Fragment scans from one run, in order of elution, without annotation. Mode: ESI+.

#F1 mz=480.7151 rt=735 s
[174.076,89] [227.026,90] [244.024,92] [255.848,80] [306.307,85] [349.316,68] [352.918,78] [371.288,73] [411.334,69] [411.496,64] [477.925,82] [480.713,1000]

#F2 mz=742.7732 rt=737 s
[159.014,136] [174.218,87] [215.131,87] [227.027,122] [238.165,136] [239.170,84] [252.958,92] [273.267,87] [486.439,620] [487.445,216] [488.440,387] [565.533,87] [575.106,80] [617.705,86] [704.112,112] [721.745,209] [722.759,258] [723.747,94] [724.755,106] [739.768,700] [740.769,424] [742.768,1000]

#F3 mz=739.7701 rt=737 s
[159.018,99] [227.028,234] [229.043,53] [238.174,59] [272.245,54] [291.233,51] [329.358,62] [363.046,111] [432.079,53] [437.938,70] [469.107,103] [485.573,51] [486.443,596] [487.445,128] [595.516,61] [703.091,51] [721.751,236] [722.749,111] [723.752,144] [724.759,100] [736.766,67] [739.767,1000]

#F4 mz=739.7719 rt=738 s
[159.017,195] [227.029,223] [269.049,91] [363.048,187] [431.055,106] [436.436,91] [466.464,83] [486.440,990] [486.547,83] [487.446,249] [488.440,114] [529.489,83] [567.085,96] [703.786,132] [721.753,335] [722.755,163] [723.751,215] [724.754,142] [735.737,107] [736.770,86] [737.257,85] [739.768,1000]

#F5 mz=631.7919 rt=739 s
[135.059,86] [159.018,338] [227.027,1000] [227.058,96] [257.959,75] [295.039,134] [338.073,88] [363.047,428] [364.064,73] [431.061,330] [432.066,121] [451.515,71] [499.071,307] [528.651,73] [566.466,78] [567.081,172] [628.629,80] [628.667,103] [628.995,78] [629.294,71] [629.709,78] [631.788,390]

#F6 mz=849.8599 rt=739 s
[94.971,102] [185.114,110] [185.182,106] [189.203,96] [217.000,91] [227.030,671] [260.163,87] [284.064,100] [295.039,100] [363.048,262] [447.936,89] [498.472,87] [503.461,100] [525.439,112] [780.655,102] [781.850,1000] [781.940,148] [782.856,383] [783.860,351] [785.779,87] [787.858,114] [849.859,89]

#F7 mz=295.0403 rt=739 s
[61.011,30] [91.009,87] [91.111,47] [102.933,38] [119.074,39] [129.824,37] [155.001,37] [158.986,31] [159.018,1000] [160.022,40] [160.184,152] [161.020,31] [161.190,36] [162.189,32] [213.026,34] [227.029,939] [227.077,31] [228.035,37] [254.154,36] [293.240,43] [293.299,51] [293.343,96]

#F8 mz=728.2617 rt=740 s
[157.172,13] [159.018,13] [219.002,16] [227.028,53] [322.987,13] [431.056,23] [494.261,13] [554.172,14] [612.810,20] [616.678,16] [660.764,14] [684.433,16] [685.673,1000] [686.676,607] [686.849,13] [687.680,155] [687.760,19] [688.687,57] [690.359,14] [725.857,23] [726.719,23] [728.262,78]

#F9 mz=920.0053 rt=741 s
[159.018,41] [227.030,63] [244.038,28] [295.044,41] [363.048,43] [475.367,28] [499.083,48] [552.445,37] [565.445,36] [573.438,40] [579.464,31] [591.467,56] [607.471,33] [639.505,27] [642.540,27] [781.850,98] [782.855,96] [788.105,36] [887.862,29] [917.891,46] [918.065,30] [920.004,1000]

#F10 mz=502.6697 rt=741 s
[159.015,61] [227.032,344] [228.032,104] [229.036,185] [231.042,61] [235.230,78] [252.965,80] [295.044,73] [321.251,81] [363.054,45] [365.068,76] [371.300,67] [388.978,74] [437.174,67] [437.398,80] [456.997,66] [459.507,90] [499.535,69] [500.422,71] [500.511,73] [500.697,138] [502.668,1000]

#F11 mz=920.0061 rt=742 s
[143.138,36] [227.028,175] [258.250,37] [301.326,36] [363.046,49] [375.179,37] [431.048,36] [505.389,51] [547.427,50] [551.448,43] [565.449,49] [567.453,37] [591.459,124] [592.466,42] [640.664,38] [677.532,65] [781.849,157] [782.860,131] [783.858,81] [916.991,37] [917.905,84] [920.005,1000]

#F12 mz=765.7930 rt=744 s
[159.017,240] [169.221,95] [227.029,1000] [256.210,87] [303.232,95] [363.051,203] [431.063,444] [486.445,85] [493.213,83] [499.076,370] [564.054,81] [567.089,143] [619.701,79] [632.825,95] [635.105,114] [703.106,120] [711.786,79] [728.615,91] [747.773,200] [749.767,85] [763.776,89] [765.792,544]

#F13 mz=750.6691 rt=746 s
[159.017,102] [227.028,295] [228.025,113] [229.030,104] [295.036,197] [363.056,117] [431.065,140] [447.086,217] [452.442,109] [494.732,144] [496.763,109] [565.041,104] [613.705,131] [655.656,115] [685.665,213] [686.670,168] [709.621,1000] [710.618,330] [711.621,543] [712.629,193] [713.626,124] [747.118,106]

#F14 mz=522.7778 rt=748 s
[104.001,19] [184.955,25] [227.027,48] [227.272,20] [283.350,20] [304.043,24] [320.972,18] [321.971,21] [322.975,22] [330.953,18] [352.922,23] [391.324,21] [417.976,18] [480.677,119] [481.675,39] [481.989,21] [495.988,21] [518.674,19] [520.007,27] [520.758,42] [520.852,19] [522.778,1000]

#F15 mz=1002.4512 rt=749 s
[70.902,63] [156.805,62] [227.031,143] [335.739,59] [337.218,59] [372.297,61] [431.063,79] [448.413,54] [466.696,73] [467.716,61] [488.336,56] [494.737,1000] [495.743,221] [496.740,111] [499.071,94] [499.682,56] [522.775,126] [607.131,54] [771.122,131] [883.846,115] [907.125,75] [952.215,59]

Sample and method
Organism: Cyanobacteria
Mass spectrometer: maXis
Preparation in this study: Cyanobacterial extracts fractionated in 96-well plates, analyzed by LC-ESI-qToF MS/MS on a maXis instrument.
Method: LC-ESI-qToF MS/MS, maXis
Project: Cyanobacteria
Repository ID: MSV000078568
